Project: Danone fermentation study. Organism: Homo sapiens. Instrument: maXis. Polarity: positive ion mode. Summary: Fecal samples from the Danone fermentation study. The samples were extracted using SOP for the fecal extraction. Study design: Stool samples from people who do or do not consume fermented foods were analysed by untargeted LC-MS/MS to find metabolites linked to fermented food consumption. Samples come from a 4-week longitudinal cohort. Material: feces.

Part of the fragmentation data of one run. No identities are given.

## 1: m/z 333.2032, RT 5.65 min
Low abundance: 144.0926	152.1046	164.0727	185.0689	197.0201	246.0019	250.1362	287.2313	290.1133	293.2081	299.2488	331.1532
Less abundant: 105.0318	150.0622	151.0643	331.1859
Abundant: 149.0585	333.2050

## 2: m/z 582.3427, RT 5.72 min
Low abundance: 81.0686	135.1180	149.1313	163.0546	191.0509	267.1572	337.0999	345.1791	358.2816	580.3394	582.3460
Less abundant: 109.1027	190.0498	209.0630	357.2804	579.3419
Abundant: 162.0545	208.0597

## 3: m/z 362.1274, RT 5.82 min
Low abundance: 106.0359	165.0784	179.0002	197.0121	215.0222
Less abundant: 105.0329	164.0783	362.1279
Abundant: 163.0749

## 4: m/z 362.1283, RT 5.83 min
Low abundance: 106.0369	165.0783	179.0019	197.0129	215.0235	343.1681
Less abundant: 164.0787	362.1296
Abundant: 105.0328	163.0745

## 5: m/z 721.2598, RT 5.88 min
Low abundance: 105.0371	110.1031	133.0874	164.0812	242.2847	295.2303	367.2091	381.1139	453.3007	510.3063	603.4070	718.3110	719.4413
Less abundant: 163.0751	366.1402	380.1223
Abundant: 365.1360	379.1163

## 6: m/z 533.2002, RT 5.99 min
Low abundance: 149.0592	160.9902	164.0785	179.0001	197.0110	215.0215	301.1085	351.1427	364.1244	381.1024	504.1400	521.1456
Less abundant: 105.0328	163.0749	363.1298	399.1106	503.1375
Abundant: 362.1274

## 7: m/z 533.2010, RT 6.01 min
Low abundance: 149.0583	160.9892	164.0782	179.0004	197.0121	215.0219	301.1090	364.1250	381.1003	400.1158	521.1470
Less abundant: 105.0329	163.0744	363.1297	399.1111	503.1382	504.1405
Abundant: 362.1274

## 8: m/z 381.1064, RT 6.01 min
Less abundant: 106.0363	151.1474	159.0844	169.1288	215.0293	251.0790	264.2653	289.2177	307.1439	311.2220	315.1403	316.0141	332.1384	335.2773	349.3135	362.2196	379.2078
Abundant: 381.1106

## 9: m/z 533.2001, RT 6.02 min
Low abundance: 160.9896	179.0013	197.0117	215.0220	301.1096	364.1279	381.1002	400.1156	504.1442	505.1406	522.1553
Less abundant: 105.0329	163.0750	363.1316	399.1103	503.1368	521.1481
Abundant: 362.1278

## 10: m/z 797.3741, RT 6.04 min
Low abundance: 133.0875	163.0746	165.0851	209.1192	367.1465	396.2873	399.1614	453.3112	457.2349	794.9694	795.4791
Less abundant: 366.1388	456.2295	793.4762	793.9777	794.4822
Abundant: 365.1367	455.2255

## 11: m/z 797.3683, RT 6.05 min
Low abundance: 89.0597	163.0724	168.1090	291.2403	453.3141	457.2251	457.2932	794.2332
Less abundant: 133.0873	366.1382	456.2262	794.9738	795.4282
Abundant: 365.1339	455.2241	793.4753	793.9759	794.4758

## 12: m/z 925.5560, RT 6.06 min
Low abundance: 133.0855	163.0737	177.1123	199.1267	321.9276	565.9615	749.9412	921.0944	921.6053	922.1054
Less abundant: 89.0599	677.9747	789.9929	923.0074	923.0806	923.5717
Abundant: 922.0114	925.5543

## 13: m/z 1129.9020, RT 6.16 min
Low abundance: 149.1322	163.1481	177.1632	209.1530	249.1842	263.2005	323.2747	342.2871	361.3011	736.5942	755.6089
Less abundant: 195.1368	341.2831	360.2977	735.5930	754.6079
Abundant: 359.2943	753.6034

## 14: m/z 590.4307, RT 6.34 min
Less abundant: 89.0591	90.0629	111.0799	121.0631	139.0764	191.1110	209.1139	221.1387	279.2368	292.2361	297.2342	319.2255	573.2614
Abundant: 133.0842	247.2036	573.3970	574.3973	590.4262

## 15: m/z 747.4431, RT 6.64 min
Low abundance: 89.0589	133.0865	179.0686	259.0341	315.0967	325.1974	333.1090	343.1668	357.2780	371.1603	390.1717	447.2379
Less abundant: 389.1693	446.2370
Abundant: 445.2332

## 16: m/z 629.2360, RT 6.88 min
Low abundance: 133.0845	137.1286	325.1936	336.1935	338.1088	415.2617	611.4678	612.4721	626.4416	627.3145	627.3853
Less abundant: 261.1090	337.1081	409.1240	410.1259	507.2012	627.4203
Abundant: 629.2343

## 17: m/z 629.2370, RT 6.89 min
Low abundance: 133.0867	163.0781	177.1123	262.1113	297.2334	313.2403	410.1373	508.1618	508.1977	611.4886	627.4528
Less abundant: 261.1093	325.1941	409.1283	507.1933	627.3688	627.4111
Abundant: 629.2346

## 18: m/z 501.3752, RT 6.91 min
Low abundance: 89.0568	133.0134	133.1016	150.0664	151.1137	183.1156	188.1093	219.0697	231.2097	235.0731	254.1419	456.1736	498.2755	498.3466	498.3795	499.2747
Abundant: 499.3736	501.3751

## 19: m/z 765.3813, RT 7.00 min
Low abundance: 273.1859	335.1860	339.1072	425.7938	433.2766	453.2731	453.6862	523.3611	761.5132	762.4158	763.4147	763.4625	763.5625	765.3756
Less abundant: 338.1061
Abundant: 337.1032	451.2661	452.2705

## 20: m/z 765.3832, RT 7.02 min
Low abundance: 289.2541	307.1132	337.0678	437.3935	453.2779	531.2963	761.5362	763.4575
Less abundant: 161.1470	289.1791	338.1074	449.2922	452.2713	745.4733	761.4490	762.5134
Abundant: 337.1007	451.2669

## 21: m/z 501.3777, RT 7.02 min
Low abundance: 83.0803	107.0894	118.0660	119.0851	133.1017	155.0942	161.9517	197.1392	221.1200	356.7848	414.9431	465.3728	481.3670	484.3769	498.3548	499.2816
Less abundant: 499.3749
Abundant: 501.3763

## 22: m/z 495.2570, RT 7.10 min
Less abundant: 145.1035	147.1170	155.0100	173.0199	192.0516	212.0905	383.1331	393.2948	457.3698	475.3469	475.3734	492.3620	493.3209	493.3601	493.3976
Abundant: 229.0477	439.1895	495.2532

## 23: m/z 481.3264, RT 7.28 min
Less abundant: 83.0827	89.0575	167.0548	178.1668	185.1263	247.1328	311.1787	337.2281	426.3292	443.2721	443.3536	444.3549	461.3607	465.3563	478.3325	479.2619
Abundant: 479.3461	481.3275

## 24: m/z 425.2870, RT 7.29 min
Low abundance: 85.0635	109.1017	120.0821	148.1217	152.9914	180.9899	293.1058	311.1241	365.1368	366.0571	367.1809	389.3062	391.3541	406.2675	423.2592	423.2937	423.3541
Abundant: 425.2879

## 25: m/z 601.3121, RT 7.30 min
Low abundance: 177.0286	179.0669	213.0303	241.0233	259.0327	337.2054	443.1813	471.1752	499.2439	500.2429	501.2590	527.2399	546.2477	599.3922	599.4422
Less abundant: 315.0977	545.2501
Abundant: 601.3131

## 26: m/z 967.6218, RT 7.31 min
Less abundant: 87.0464	93.0722	192.1024	234.1505	305.2971	381.1923	493.2566	507.3788	545.4238	601.3152	921.6351	922.6190	963.6588	964.6557	964.9047	965.5987	965.6638
Abundant: 967.6188

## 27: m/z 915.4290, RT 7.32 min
Low abundance: 179.0670	247.9328	316.1012	443.1819	453.9456	471.1804	499.2392	527.2350	545.2525	602.2244	603.3145	677.9769	789.9862	912.5681
Less abundant: 259.0337	315.0976
Abundant: 601.3124	602.3137

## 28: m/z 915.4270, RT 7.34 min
Low abundance: 180.0712	316.0994	321.9272	443.1851	445.1907	499.2451	528.2421	545.2433	601.1982	602.2538	789.9848
Less abundant: 179.0658	259.0338	315.0962	527.2394	603.3193
Abundant: 601.3122	602.3140

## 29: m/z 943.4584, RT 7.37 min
Low abundance: 259.0380	316.1000	471.1713	483.3846	528.2382	545.2498	601.1718	939.6192	941.5812
Less abundant: 179.0684	315.0956	481.2762	485.3581	499.2477	527.2346	603.3134
Abundant: 601.3104	602.3140

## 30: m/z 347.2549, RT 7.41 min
Low abundance: 204.9234	307.2489	345.3122
Less abundant: 123.1092	151.0915	163.0713	164.0517	165.0816	215.1776	226.0640	303.2047	331.2797	333.2948	345.1856
Abundant: 347.2500

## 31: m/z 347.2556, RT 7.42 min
Low abundance: 109.0970	123.1178	131.0874	151.0925	198.1854	215.1409	284.2155	298.7151	345.1555	345.1912	345.2368
Abundant: 347.2580

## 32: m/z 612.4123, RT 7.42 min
Low abundance: 277.1447	302.2070	315.1447	357.2330	505.3455	609.3398	609.4589	609.9362
Less abundant: 117.0905	175.1316	215.1422	244.1580	279.2250	297.2507	299.2590	609.3826	610.4416
Abundant: 612.4128

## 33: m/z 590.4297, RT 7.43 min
Less abundant: 115.0737	241.1589	277.2203	293.2117	337.1015	407.3046	447.2139	459.2293	461.2363
Abundant: 117.0902	146.1095	175.1324	204.1530	233.1788	379.2117	460.2197	533.2629	587.4235

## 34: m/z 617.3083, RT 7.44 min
Low abundance: 317.1736	319.1864	401.2933	543.2325	615.3471
Less abundant: 269.1320	299.2657	315.0979	337.0977	365.2869	389.1679	561.2456	562.2397	613.4174	613.9287	614.4302
Abundant: 615.4485	617.3047

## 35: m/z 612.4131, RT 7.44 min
Low abundance: 81.0337	175.1364	186.1252	224.1668	244.1711	267.1642	269.1384	297.2336	299.2528	493.3861	521.2532	524.4252	602.4237	609.9440
Less abundant: 117.0878	279.2318	609.4073
Abundant: 612.4175

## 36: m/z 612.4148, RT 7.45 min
Low abundance: 117.0925	135.1173	244.1660	263.2382	267.1541	277.2174	279.2293	297.2445	312.3030	331.2280	593.4819	608.8712	609.4696	610.3983
Less abundant: 175.1316	609.3301	609.3914
Abundant: 612.4143

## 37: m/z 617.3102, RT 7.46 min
Less abundant: 199.1545	261.2386	265.1820	269.1347	317.1715	389.1653	401.2869	517.3378	543.2263	561.2448	600.4325	613.4257	613.9078	614.4150
Abundant: 315.1013	615.4061	615.4547	617.3060

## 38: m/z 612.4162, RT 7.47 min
Low abundance: 175.1324	179.0633	186.1250	233.1738	447.2887	601.9354	608.8766	609.4100	610.3475	610.4677
Less abundant: 76.9880	117.0929	279.2351	281.2438	609.3328	609.9453	610.4301
Abundant: 612.4130

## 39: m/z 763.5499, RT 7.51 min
Less abundant: 145.1026	161.1340	184.0735	213.1668	245.1530	270.2037	310.2604	311.2668	337.1047	337.2520	356.2708	374.2828	391.2794	761.4843
Abundant: 309.2564	355.2646	373.2743	763.5533

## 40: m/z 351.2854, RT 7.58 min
Low abundance: 167.0853	209.1568	230.1346	349.2144	349.2599
Less abundant: 168.1324	179.0884	231.0581	301.6883	304.2326	333.2210
Abundant: 351.2888

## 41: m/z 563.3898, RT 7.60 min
Less abundant: 124.0476	165.0946	173.0951	175.1448	207.1004	208.1387	249.1417	251.1230	267.1588	339.2644	547.4444	553.3578	553.8527	561.3232
Abundant: 207.1365	266.1491	560.4089	561.4129

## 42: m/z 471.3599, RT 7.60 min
Less abundant: 91.0555	95.0868	101.0620	133.1027	136.0755	161.1284	195.1478	203.1770	207.1389	233.2052	240.1523	450.3550	451.3135	468.5363	469.2936	469.3304	469.4003
Abundant: 471.3615

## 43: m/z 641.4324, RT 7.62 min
Low abundance: 131.0669	146.1044	187.0977	215.1553	244.1710	273.1803	306.1599	337.1028	357.2710	638.3701	638.4650	638.4919
Less abundant: 116.0763	117.0894	175.1324	325.2010	638.9537
Abundant: 641.4381

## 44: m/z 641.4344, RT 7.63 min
Low abundance: 142.9406	325.1945	445.3145	622.5084
Less abundant: 117.0915	157.1062	175.1327	233.1781	273.1882	337.1017	485.7621	630.4435	630.9579	638.3965	638.5242	638.9639	639.4233
Abundant: 641.4393

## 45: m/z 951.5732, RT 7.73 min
Less abundant: 181.1033	275.1411	401.0325	465.1819	479.2610	523.3602	533.3763	567.3129	634.0735	698.3478	765.3608	773.8862	841.4268	947.6309	948.6181	949.5416	949.7118
Abundant: 951.5820

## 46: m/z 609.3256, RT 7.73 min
Less abundant: 133.1094	173.1159	242.2909	295.2288	327.2231	328.2346	419.3508	465.3243	479.2545	507.2557	553.2742	597.8796	604.4083	607.3556
Abundant: 597.3762	607.4167	607.4451	609.3295

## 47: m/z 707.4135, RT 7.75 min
Low abundance: 195.8145	225.0779	265.1420	323.0883	336.9926	339.1177	401.2827	402.2886	610.3713	703.4454	705.3536	705.3886
Less abundant: 338.1082	365.1384	366.1388	393.3000	705.4628
Abundant: 337.1043

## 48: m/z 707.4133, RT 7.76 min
Low abundance: 196.1426
Less abundant: 177.1160	184.0851	295.2233	306.1731	323.0835	338.1094	357.2669	366.1366	391.2019	393.3064	394.3051	506.3432	566.5446	705.4911
Abundant: 337.1040	365.1412	705.3840

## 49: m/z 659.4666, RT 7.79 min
Less abundant: 101.0938	135.0995	175.1309	185.0210	186.1248	233.1750	255.1543	273.1881	308.2680	322.3232	337.1011	482.3811	600.6803	643.4465	657.4318	657.4679	659.4646
Abundant: 117.0905

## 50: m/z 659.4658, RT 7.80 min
Less abundant: 157.1053	159.1357	176.1350	204.1502	215.1435	273.1852	349.2621	353.2365	387.2390	447.2884	505.3398	643.4483	657.4625
Abundant: 117.0911	175.1308	186.1224	233.1747	244.1638

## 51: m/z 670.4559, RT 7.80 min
Low abundance: 157.1212	312.3017	357.2775	563.3816	646.7786	667.3964	668.3519	668.4368
Less abundant: 117.0923	244.1598	273.1864	355.2689	365.1355	663.4164	667.5264	667.9704	668.4833
Abundant: 670.4556

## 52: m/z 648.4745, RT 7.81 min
Low abundance: 166.1248	193.1423	195.1500	275.2072	455.1980	646.4135	646.5035
Less abundant: 117.0906	175.1336	204.1600	233.1760	234.1786	337.0461	338.1097	349.2656	407.2992	645.4237
Abundant: 337.1023

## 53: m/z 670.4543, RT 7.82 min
Low abundance: 186.1246	233.1721	302.2038	311.2935	353.2575	365.1306	387.2422	659.9593	667.4739	668.4431	668.4876	668.5334
Less abundant: 117.0900	175.1349	215.1444	244.1659	667.9871
Abundant: 670.4583

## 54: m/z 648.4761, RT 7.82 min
Low abundance: 87.0426	99.0823	101.0991	137.1099	159.1428	233.1347	478.0589	645.4190
Less abundant: 118.0925	166.1279	204.1532	233.1690	291.2146	309.2182	338.1039
Abundant: 117.0897	175.1313	337.1049

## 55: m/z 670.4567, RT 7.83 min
Low abundance: 99.0798	157.1191	215.1420	244.1662	273.1891	325.1991	447.2860	659.4743	659.9756	666.4538	667.5223
Less abundant: 117.0924	175.1310	186.1224	302.2123	667.9813	668.4796
Abundant: 670.4605

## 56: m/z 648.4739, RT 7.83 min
Low abundance: 207.1073	219.8388	249.1487	338.0771
Less abundant: 87.0463	101.0955	118.0957	137.1051	166.1222	204.1541	233.1751	234.1777	291.2231	338.1063	645.4792
Abundant: 117.0895	175.1335	337.1044

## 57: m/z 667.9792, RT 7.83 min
Less abundant: 273.1917	659.9701	664.5021
Abundant: 81.0287	117.0916	175.1301	215.1435	233.1815	302.2032	325.1918	355.2763	365.1369	389.2602	621.4260	665.4346	665.4839	666.4383	667.9785

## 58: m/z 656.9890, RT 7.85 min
Less abundant: 99.0783	157.1046	244.1681	273.1830	291.2115	313.1985	389.2438	447.2953	505.3261	621.4218	653.4589
Abundant: 81.0304	115.0778	117.0907	175.1325	186.1255	215.1437	233.1728

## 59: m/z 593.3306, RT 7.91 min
Less abundant: 87.0435	121.1055	206.0668	277.2189	279.2339	309.3339	421.3769	427.3529	472.2529	536.4468	537.2631	538.2697	575.4627	590.9064	591.4545
Abundant: 310.3119	591.3889	593.3272

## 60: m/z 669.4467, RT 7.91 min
Less abundant: 117.0900	213.1036	214.1423	215.1463	273.1911	278.9940	331.8893	360.7502	407.2038	505.3378	638.2207	659.4634	665.4523	665.9800	666.4341	667.4760
Abundant: 365.1355	669.4471

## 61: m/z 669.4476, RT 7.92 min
Less abundant: 97.0635	117.0912	175.1335	251.1295	278.9886	297.2390	325.2010	365.1393	366.1421	407.2059	563.3843	595.3046	617.3120	666.4528	666.9918	667.3862	667.4990
Abundant: 669.4474

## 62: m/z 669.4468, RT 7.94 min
Less abundant: 99.0437	117.0903	175.1301	185.1249	244.1725	311.2840	325.1949	365.1375	371.2501	372.2719	387.2380	577.1610	666.4445	666.4951	666.9720	667.4743	667.9053
Abundant: 669.4479

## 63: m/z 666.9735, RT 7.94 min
Less abundant: 85.0647	101.0917	117.0961	155.0868	166.1290	313.2356	357.2629	361.1065	388.2353	409.2845	447.2968	506.3374	615.5199	663.4653	664.4699	666.9727
Abundant: 365.1302	665.4312

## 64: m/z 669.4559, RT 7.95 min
Less abundant: 87.0452	127.1121	212.2473	249.0731	301.1950	311.2949	325.1980	355.2892	365.1371	418.7639	516.5938	662.8528	666.4317	666.4969	667.4315	667.4781	667.9543
Abundant: 669.4514

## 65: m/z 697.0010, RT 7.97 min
Less abundant: 233.1793	236.1107	302.2077	380.2900	382.2176	505.3504	688.4813
Abundant: 115.0764	117.0893	133.0886	186.1229	244.1676	264.1759	337.1017	446.2515	693.4179	693.5273	697.0048

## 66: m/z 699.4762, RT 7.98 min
Low abundance: 141.8246	233.1770	245.1859	459.3181	678.4947	688.4806	688.9979	696.4413	697.4244	697.4641
Less abundant: 117.0912	175.1302	186.1268	215.1409	337.1061	697.0062	697.5060
Abundant: 699.4766

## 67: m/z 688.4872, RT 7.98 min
Less abundant: 101.0956	108.0862	135.0997	175.1279	185.1296	186.1216	215.1413	244.1639	245.1683	271.2142	357.2755	364.2249	383.1353	407.3036	480.2607	497.2805
Abundant: 117.0901	233.1743

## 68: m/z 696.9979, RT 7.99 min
Less abundant: 123.0830	195.1529	235.1570	273.2056	447.3032	612.4132	693.5204
Abundant: 117.0900	175.1298	215.1448	231.1565	233.1771	234.1769	244.1691	273.1660	337.1107	688.9928	697.0051

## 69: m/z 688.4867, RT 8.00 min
Less abundant: 157.1007	255.1588	292.2132	302.0928	438.3169	505.3594	661.4502	679.4625	685.4601	686.5121
Abundant: 117.0894	175.1307	186.1236	215.1468	233.1723	234.1754	389.2489	685.5093

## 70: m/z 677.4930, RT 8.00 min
Less abundant: 108.0865	115.0791	118.0947	146.1093	204.1560	234.1812	262.1890	291.2168	338.1081	365.0667	675.4395	677.4852
Abundant: 117.0889	175.1325	233.1697	337.1022	365.1347	366.1325

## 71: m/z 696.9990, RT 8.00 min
Less abundant: 81.0284	300.2135	302.2199	331.2208	447.2845	447.3104	448.2951	694.4855
Abundant: 117.0898	175.1299	186.1234	215.1436	233.1768	273.1888	337.1032	563.3810	688.4864	697.0056

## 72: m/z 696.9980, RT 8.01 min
Less abundant: 81.0293	118.0977	186.1235	233.1781	273.1855	505.3461	563.3760	687.0179	688.4757	688.9805	689.4761	693.4883	694.5071	695.4356
Abundant: 117.0898	175.1294	215.1442	696.9964

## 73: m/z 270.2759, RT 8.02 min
Low abundance: 165.0235
Less abundant: 83.0840	146.1024	191.9975	213.0364	254.2393
Abundant: 270.2798

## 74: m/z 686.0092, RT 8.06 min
Less abundant: 81.0311	157.1084	331.2179	371.2447
Abundant: 99.0779	117.0911	175.1307	186.1257	206.1390	215.1469	233.1714	244.1654	273.1814	302.2094	389.2498	447.2933	505.3319	621.4163
